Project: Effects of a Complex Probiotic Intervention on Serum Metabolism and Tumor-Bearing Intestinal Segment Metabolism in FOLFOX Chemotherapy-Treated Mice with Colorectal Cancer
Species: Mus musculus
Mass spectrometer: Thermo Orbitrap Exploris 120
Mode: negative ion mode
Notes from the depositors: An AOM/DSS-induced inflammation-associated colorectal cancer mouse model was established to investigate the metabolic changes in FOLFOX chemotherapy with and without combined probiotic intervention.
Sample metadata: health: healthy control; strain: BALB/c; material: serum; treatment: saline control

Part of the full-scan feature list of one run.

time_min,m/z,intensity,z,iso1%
3.75,195.050,1.9e5,-,-
3.75,344.101,1.8e5,-,-
3.75,192.987,1.7e5,-,-
3.75,154.061,1.7e5,-,-
3.75,480.121,1.7e5,-,-
3.75,123.902,1.7e5,-,-
3.75,257.042,1.7e5,-,-
3.75,112.051,1.6e5,-,-
3.75,597.178,1.5e5,-,-
3.75,133.014,1.4e5,-,-
3.75,146.059,1.3e5,-,-
3.75,339.056,1.2e5,-,-
3.75,274.990,1.2e5,-,-
3.75,218.139,1.2e5,-,-
3.75,338.097,1.1e5,-,-
3.75,78.959,1.1e5,-,-
3.75,78.957,1.1e5,-,-
3.75,484.166,1.0e5,-,-
3.75,113.024,1.0e5,-,-
3.75,112.985,9.4e4,-,-
3.75,399.004,9.3e4,-,-
3.75,165.040,9.1e4,-,-
3.75,90.027,8.5e4,-,-
3.75,332.088,7.9e4,-,-
3.75,303.061,7.9e4,-,-
3.75,173.092,7.8e4,-,-
3.75,294.178,7.8e4,-,-
3.75,203.103,7.5e4,-,-
3.75,236.104,7.3e4,-,-
3.75,420.102,7.3e4,-,-
3.75,87.008,7.2e4,-,-
3.75,279.024,7.0e4,-,-
3.75,163.024,6.9e4,-,-
3.75,227.201,6.8e4,-,-
3.75,75.008,6.6e4,-,-
3.75,562.124,6.3e4,-,-
3.75,317.001,6.1e4,-,-
3.75,102.056,5.9e4,-,-
3.75,142.998,5.7e4,-,-
3.75,234.998,5.3e4,-,-
3.75,281.239,5.2e4,-,-
3.75,98.024,5.1e4,-,-
3.75,283.256,4.9e4,-,-
3.75,267.232,4.9e4,-,-
3.75,504.082,4.6e4,-,-
3.75,90.009,4.5e4,-,-
3.75,331.125,4.4e4,-,-
3.75,85.029,4.3e4,-,-
3.75,221.154,4.3e4,-,-
3.75,267.024,4.2e4,-,-
3.75,356.993,4.2e4,-,-
3.75,71.014,4.1e4,-,-
3.75,220.178,4.1e4,-,-
3.75,109.040,4.0e4,-,-
3.75,174.992,4.0e4,-,-
3.75,254.220,4.0e4,-,-
3.75,88.988,3.7e4,-,-
3.75,105.019,3.5e4,-,-
3.75,207.003,3.4e4,-,-
3.75,144.027,3.4e4,-,-
3.75,160.061,3.1e4,-,-
3.75,188.103,3.0e4,-,-
3.75,159.029,3.0e4,-,-
3.75,133.106,3.0e4,-,-
3.75,360.068,2.7e4,-,-
3.75,338.983,2.6e4,-,-
3.75,157.123,2.6e4,-,-
3.75,307.263,2.6e4,-,-
3.76,272.085,1.5e6,1,9
3.76,73.029,1.0e6,-,-
3.76,302.100,8.7e5,1,9
3.76,210.053,7.8e5,1,6
3.76,299.096,5.5e5,1,11
3.76,99.008,5.3e5,-,-
3.76,286.101,5.2e5,1,7
3.76,193.035,4.9e5,1,6
3.76,131.034,4.7e5,-,-
3.76,228.063,3.9e5,1,7
3.76,187.108,3.5e5,-,-
3.76,374.121,3.1e5,-,-
3.76,231.059,2.9e5,-,-
3.76,103.003,2.7e5,-,-
3.76,258.070,2.4e5,-,-
3.76,77.054,2.2e5,-,-
3.76,245.074,2.2e5,-,-
3.76,361.137,2.2e5,-,-
3.76,113.035,1.6e5,-,-
3.76,388.148,1.6e5,-,-
3.76,168.077,1.1e5,-,-
3.76,285.069,1.1e5,-,-
3.76,94.980,8.9e4,-,-
3.76,224.068,8.9e4,-,-
3.76,125.900,8.3e4,-,-
3.76,102.027,8.3e4,-,-
3.76,295.227,8.1e4,-,-
3.76,506.149,7.4e4,-,-
3.76,114.019,6.8e4,-,-
3.76,151.061,5.7e4,-,-
3.76,259.090,5.5e4,-,-
3.76,244.043,5.3e4,-,-
3.76,139.001,4.8e4,-,-
3.76,241.043,4.8e4,-,-
3.76,115.040,4.5e4,-,-
3.76,256.980,4.1e4,-,-
3.76,304.079,3.8e4,-,-
3.76,138.980,3.8e4,-,-
3.76,209.045,3.7e4,-,-
3.76,149.046,3.7e4,-,-
3.76,297.279,3.1e4,-,-
3.76,112.040,3.0e4,-,-
3.76,223.027,3.0e4,-,-
3.76,177.040,3.0e4,-,-
3.76,329.086,2.8e4,-,-
3.76,170.045,2.7e4,-,-
3.76,240.041,2.7e4,-,-
3.77,189.012,8.4e5,1,4
3.77,200.056,5.2e5,-,-
3.77,319.026,6.1e4,-,-
3.77,285.080,5.9e4,-,-
3.77,186.038,5.6e4,-,-
3.77,206.021,4.5e4,-,-
3.77,328.235,4.3e4,-,-
3.77,213.048,4.0e4,-,-
3.77,232.043,3.6e4,-,-
3.77,153.028,3.1e4,-,-
3.77,413.104,2.9e4,-,-
3.77,322.112,2.7e4,-,-
3.78,188.056,6.9e5,-,-
3.78,216.023,4.9e5,-,-
3.78,201.996,2.9e5,-,-
3.78,220.007,3.7e4,-,-
3.78,278.012,3.5e4,-,-
3.78,239.039,3.4e4,-,-
3.78,221.003,3.3e4,-,-
3.79,121.032,7.2e5,-,-
3.79,311.073,5.8e4,-,-
3.79,387.025,4.4e4,-,-
3.79,254.014,3.2e4,-,-
3.80,214.048,9.3e5,1,5
3.80,142.050,1.6e5,-,-
3.80,240.036,6.3e4,-,-
3.80,296.051,4.8e4,-,-
3.80,492.989,3.3e4,-,-
3.82,342.138,7.1e4,-,-
3.82,299.025,5.7e4,-,-
3.82,425.122,5.7e4,1,22
3.82,427.018,3.1e4,-,-
3.83,174.088,7.5e5,1,7
3.83,174.040,7.2e5,-,-
3.83,259.065,2.7e5,1,8
3.83,131.082,2.3e5,1,6
3.83,278.072,5.2e4,-,-
3.83,487.177,3.4e4,-,-
3.83,502.101,2.8e4,-,-
3.83,301.112,2.7e4,-,-
3.84,404.103,1.6e5,1,13
3.84,256.091,9.7e4,-,-
3.84,401.129,4.8e4,-,-
3.84,196.070,4.2e4,-,-
3.84,371.165,3.6e4,-,-
3.84,442.079,2.9e4,-,-
3.84,328.123,2.7e4,-,-
3.87,237.083,1.4e5,-,-
3.87,147.029,9.9e4,-,-
3.87,343.076,4.8e4,-,-
3.87,365.104,4.7e4,-,-
3.87,371.119,3.3e4,-,-
3.87,314.096,2.7e4,-,-
3.88,146.045,1.2e6,1,5
3.88,152.059,8.2e5,-,-
3.88,231.023,2.3e5,-,-
3.88,237.036,1.4e5,-,-
3.88,416.177,1.3e5,-,-
3.88,250.030,6.8e4,-,-
3.88,365.057,5.8e4,-,-
3.88,168.027,5.7e4,-,-
3.88,359.043,5.2e4,-,-
3.88,321.094,5.2e4,-,-
3.88,307.114,4.6e4,-,-
3.88,315.080,4.2e4,-,-
3.88,343.123,4.0e4,-,-
3.88,332.033,3.6e4,-,-
3.88,337.062,3.6e4,-,-
3.88,256.044,3.5e4,-,-
3.88,160.025,2.9e4,-,-
3.90,330.031,3.6e4,-,-
3.92,245.076,2.5e4,-,-
3.95,141.016,1.3e6,-,-
3.95,300.084,3.3e5,-,-
3.95,226.048,3.2e5,-,-
3.95,278.000,1.3e5,-,-
3.95,148.970,6.0e4,-,-
3.95,321.062,4.9e4,-,-
3.95,322.066,4.8e4,-,-
3.95,404.069,2.8e4,-,-
3.96,147.963,3.4e4,-,-
3.98,217.082,5.5e4,-,-
3.98,160.061,5.0e4,-,-
4.00,133.014,6.7e5,-,-
4.00,239.114,1.8e5,1,11
4.00,324.092,4.7e4,-,-
4.02,386.032,9.2e4,-,-
4.02,146.974,2.5e4,-,-
4.03,355.977,3.8e4,1,35
4.03,146.958,3.0e4,-,-
4.04,235.953,2.7e5,-,-
4.04,172.957,2.0e5,-,-
4.04,313.930,1.6e5,-,-
4.04,236.952,3.5e4,-,-
4.04,167.931,3.4e4,-,-
4.04,217.991,3.3e4,-,-
4.04,232.978,3.3e4,-,-
4.04,391.907,3.0e4,1,23
4.04,508.963,2.7e4,-,-
4.06,225.099,1.5e5,-,-
4.06,162.030,4.6e4,-,-
4.06,426.960,3.5e4,-,-
4.06,247.093,3.0e4,-,-
4.07,162.939,3.8e4,-,-
4.07,344.957,3.4e4,-,-
4.07,314.929,3.0e4,-,-
4.09,203.067,4.0e4,-,-
4.10,288.949,8.8e5,-,-
4.10,287.952,2.1e5,-,-
4.11,115.040,5.0e4,-,-
4.13,141.016,1.7e6,-,-
4.13,195.926,1.5e6,-,-
4.13,336.857,1.3e6,-,-
4.13,176.916,1.2e6,-,-
4.13,254.893,1.0e6,-,-
4.13,456.806,1.0e6,-,-
4.13,98.964,7.7e5,-,-
4.13,97.959,6.8e5,-,-
4.13,472.780,6.0e5,-,-
4.13,101.024,4.7e5,1,6
4.13,259.838,4.5e5,-,-
4.13,280.235,4.5e5,1,12
4.13,314.875,4.3e5,-,-
4.13,282.251,4.0e5,-,-
4.13,284.267,3.4e5,1,12
4.13,292.893,3.4e5,-,-
4.13,352.831,3.2e5,-,-
4.13,103.039,3.0e5,-,-
4.13,118.941,2.6e5,-,-
4.13,116.071,2.5e5,-,-
4.13,232.882,2.5e5,-,-
4.13,88.040,2.5e5,-,-
4.13,73.029,2.4e5,-,-
4.13,79.957,2.3e5,-,-
4.13,314.859,2.3e5,-,-
4.13,130.087,2.1e5,-,-
4.13,218.904,2.0e5,-,-
4.13,179.882,1.9e5,-,-
4.13,338.852,1.8e5,-,-
4.13,112.051,1.5e5,-,-
4.13,275.020,1.4e5,-,-
4.13,94.980,1.2e5,-,-
4.13,178.962,1.1e5,-,-
4.13,304.235,9.9e4,-,-
4.13,114.056,9.9e4,-,-
4.13,143.034,9.6e4,-,-
4.13,112.985,8.6e4,-,-
4.13,241.216,8.2e4,-,-
4.13,113.024,7.7e4,-,-
4.13,277.216,7.6e4,-,-
4.13,111.020,7.1e4,-,-
4.13,125.899,6.9e4,-,-
4.13,196.910,5.9e4,-,-
4.13,75.008,5.8e4,-,-
4.13,147.946,5.6e4,-,-
4.13,234.879,5.2e4,-,-
4.13,267.232,5.0e4,-,-
4.13,151.061,4.9e4,-,-
4.13,133.105,4.7e4,-,-
4.13,122.024,4.6e4,-,-
4.13,250.144,3.7e4,-,-
4.13,149.046,3.7e4,-,-
4.13,299.258,3.4e4,-,-
4.13,110.024,3.2e4,-,-
4.13,117.055,2.8e4,-,-
4.13,127.897,2.8e4,-,-
4.13,103.956,2.7e4,-,-
4.13,307.263,2.7e4,-,-
4.13,228.160,2.6e4,-,-
4.14,327.232,1.6e5,-,-
4.14,458.802,1.6e5,-,-
4.14,488.754,1.0e5,-,-
4.14,102.056,6.3e4,-,-
4.14,71.013,6.3e4,-,-
4.14,125.024,5.4e4,-,-
4.14,251.866,4.9e4,-,-
4.14,162.982,4.1e4,-,-
4.14,129.055,4.0e4,-,-
4.14,220.081,3.2e4,-,-
4.14,199.133,2.9e4,-,-
4.14,164.071,2.9e4,-,-
4.15,88.988,1.6e6,1,3
4.15,304.981,3.5e5,-,-
4.15,196.885,3.0e5,-,-
4.15,158.993,2.6e5,-,-
4.15,176.933,2.4e5,-,-
4.15,358.838,1.5e5,-,-
4.15,112.937,1.5e5,-,-
4.15,272.918,1.0e5,-,-
4.15,372.070,9.8e4,-,-
4.15,238.890,9.3e4,-,-
4.15,478.788,8.9e4,-,-
4.15,374.813,8.0e4,-,-
4.15,332.887,7.3e4,-,-
4.15,494.763,6.6e4,-,-
4.15,128.035,6.3e4,-,-
4.15,614.710,6.0e4,-,-
4.15,87.008,5.1e4,-,-
4.15,90.009,4.5e4,-,-
4.15,119.035,4.3e4,-,-
4.15,256.960,4.3e4,-,-
4.15,199.170,3.8e4,-,-
4.15,256.093,3.5e4,-,-
4.15,356.887,3.1e4,-,-
4.15,223.027,2.6e4,-,-
4.16,348.915,7.7e5,1,17
4.16,269.942,7.3e5,-,-
4.16,330.891,5.9e5,-,-
4.16,254.910,5.5e5,-,-
4.16,253.913,5.5e5,-,-
4.16,101.024,5.4e5,1,5
4.16,274.103,4.8e5,1,9
4.16,270.924,4.8e5,-,-
4.16,312.985,3.4e5,-,-
4.16,271.937,3.4e5,1,14
4.16,312.854,3.1e5,-,-
4.16,310.853,2.7e5,-,-
4.16,348.901,2.5e5,-,-
4.16,309.855,2.4e5,-,-
4.16,135.029,2.3e5,-,-
4.16,177.003,2.3e5,-,-
4.16,306.856,2.0e5,-,-
4.16,272.935,2.0e5,-,-
4.16,347.919,1.9e5,-,-
4.16,408.868,1.8e5,-,-
4.16,220.938,1.6e5,-,-
4.16,240.870,1.6e5,-,-
4.16,260.872,1.5e5,-,-
4.16,392.922,1.4e5,-,-
4.16,311.855,1.3e5,-,-
4.16,238.869,1.3e5,-,-
4.16,207.014,1.3e5,-,-
4.16,308.854,1.3e5,-,-
4.16,200.944,1.2e5,-,-
4.16,237.870,1.0e5,-,-
4.16,234.871,9.4e4,-,-
4.16,311.988,9.0e4,-,-
4.16,314.946,8.5e4,-,-
4.16,116.982,8.0e4,-,-
4.16,276.846,7.9e4,-,-
4.16,390.962,7.3e4,-,-
4.16,391.925,7.3e4,-,-
4.16,294.992,7.1e4,-,-
4.16,236.869,7.1e4,-,-
4.16,283.067,7.1e4,-,-
4.16,392.835,6.7e4,-,-
4.16,303.130,6.2e4,-,-
4.16,233.077,6.1e4,-,-
4.16,321.062,5.9e4,-,-
4.16,181.937,5.5e4,-,-
4.16,242.872,5.5e4,-,-
4.16,142.050,5.0e4,-,-
4.16,271.922,4.6e4,-,-
4.16,138.987,4.6e4,-,-
4.16,239.870,4.6e4,-,-
4.16,351.073,3.8e4,-,-
4.16,418.777,3.8e4,-,-
4.16,402.803,3.6e4,-,-
4.16,234.011,3.6e4,-,-
4.16,148.954,3.6e4,-,-
4.16,264.965,2.7e4,-,-
4.18,287.952,1.7e6,-,-
4.18,366.926,1.4e6,1,17
4.18,210.972,8.1e5,-,-
4.18,289.948,7.3e5,1,17
4.18,330.995,7.3e5,1,12
4.18,314.964,5.5e5,1,13
4.18,272.882,4.2e5,-,-
4.18,282.974,4.1e5,-,-
4.18,290.945,4.0e5,-,-
4.18,198.953,3.6e5,-,-
4.18,365.929,3.3e5,-,-
4.18,236.987,2.3e5,-,-
4.18,115.003,2.2e5,-,-
4.18,444.903,2.0e5,1,27
4.18,209.975,1.9e5,-,-
4.18,408.972,1.8e5,1,21
4.18,329.999,1.8e5,-,-
4.18,235.008,1.6e5,-,-
4.18,390.832,1.6e5,-,-
4.18,372.969,1.0e5,-,-
4.18,387.832,1.0e5,-,-
4.18,281.978,1.0e5,-,-
4.18,192.961,1.0e5,-,-
4.18,197.957,8.8e4,-,-
